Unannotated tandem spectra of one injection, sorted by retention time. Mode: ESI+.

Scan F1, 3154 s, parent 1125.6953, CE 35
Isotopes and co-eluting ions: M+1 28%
Peak m/z             RelativeIntensity
995.654              7
996.632              7
1039.604             3
1066.624             91
1067.618             100
1068.580             3
1096.821             3
1097.651             3
1106.545             20
1107.586             25

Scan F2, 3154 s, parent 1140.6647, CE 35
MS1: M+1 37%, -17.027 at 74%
Peak m/z             RelativeIntensity
1011.642             5
1054.655             4
1081.583             28
1082.561             100
1112.616             3
1121.826             15
1122.608             36

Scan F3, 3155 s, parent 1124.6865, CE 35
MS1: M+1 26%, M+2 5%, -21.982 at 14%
Peak m/z             RelativeIntensity
864.517              2
995.585              8
1038.622             3
1065.937             23
1066.609             100
1067.566             5
1096.637             5
1106.639             29

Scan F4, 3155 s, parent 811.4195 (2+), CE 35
Peak m/z             RelativeIntensity
666.276              13
680.224              45
681.000              13
723.128              11
736.938              100
788.497              21
794.083              9
1066.443             7
1165.568             18
1222.557             8

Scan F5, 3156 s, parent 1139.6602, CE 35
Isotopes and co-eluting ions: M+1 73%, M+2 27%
Peak m/z             RelativeIntensity
1010.498             3
1053.578             4
1081.556             100
1082.587             4
1111.616             3
1121.550             41

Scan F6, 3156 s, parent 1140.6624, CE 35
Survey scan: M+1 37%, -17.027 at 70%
Peak m/z             RelativeIntensity
1010.506             4
1011.581             4
1053.566             3
1054.665             3
1081.555             100
1082.568             95
1111.766             3
1112.706             3
1121.579             39
1122.589             37

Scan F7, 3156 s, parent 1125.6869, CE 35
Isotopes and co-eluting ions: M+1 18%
Peak m/z             RelativeIntensity
995.617              6
996.595              7
1038.600             3
1039.695             5
1066.034             17
1066.814             74
1067.659             100
1097.651             4
1106.558             16
1107.618             32

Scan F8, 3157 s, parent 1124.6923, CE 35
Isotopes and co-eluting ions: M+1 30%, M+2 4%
Peak m/z             RelativeIntensity
995.608              7
1038.594             4
1065.592             11
1066.625             100
1067.558             5
1096.706             4
1106.521             29

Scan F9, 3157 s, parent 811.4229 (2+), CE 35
Peak m/z             RelativeIntensity
666.251              16
680.258              49
680.993              16
722.771              13
736.772              100
737.572              38
788.482              23
793.674              14
1164.464             9
1165.519             23

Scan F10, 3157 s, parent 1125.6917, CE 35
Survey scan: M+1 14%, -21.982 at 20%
Peak m/z             RelativeIntensity
995.584              5
996.543              7
1039.615             4
1066.505             68
1067.578             100
1068.552             3
1096.567             3
1097.604             4
1106.656             15
1107.630             26

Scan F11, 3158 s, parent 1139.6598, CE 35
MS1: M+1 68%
Peak m/z             RelativeIntensity
1010.449             5
1053.590             2
1081.552             100
1082.546             5
1111.526             3
1121.553             41

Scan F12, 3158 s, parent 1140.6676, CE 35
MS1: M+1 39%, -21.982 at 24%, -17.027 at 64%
Peak m/z             RelativeIntensity
1011.636             4
1053.572             3
1054.654             4
1081.548             62
1082.579             100
1083.579             3
1111.584             2
1112.655             3
1121.613             27
1122.595             40

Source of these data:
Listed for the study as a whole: Solanum lycopersicum, Solanum peruvianum, Solanum pennellii, Solanum galapagense
Acquired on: LTQ-FT (Thermo Fisher Scientific)
Sample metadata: tissue: fruit; cultivar: LA0372; organism: Solanum peruvianum
Dataset: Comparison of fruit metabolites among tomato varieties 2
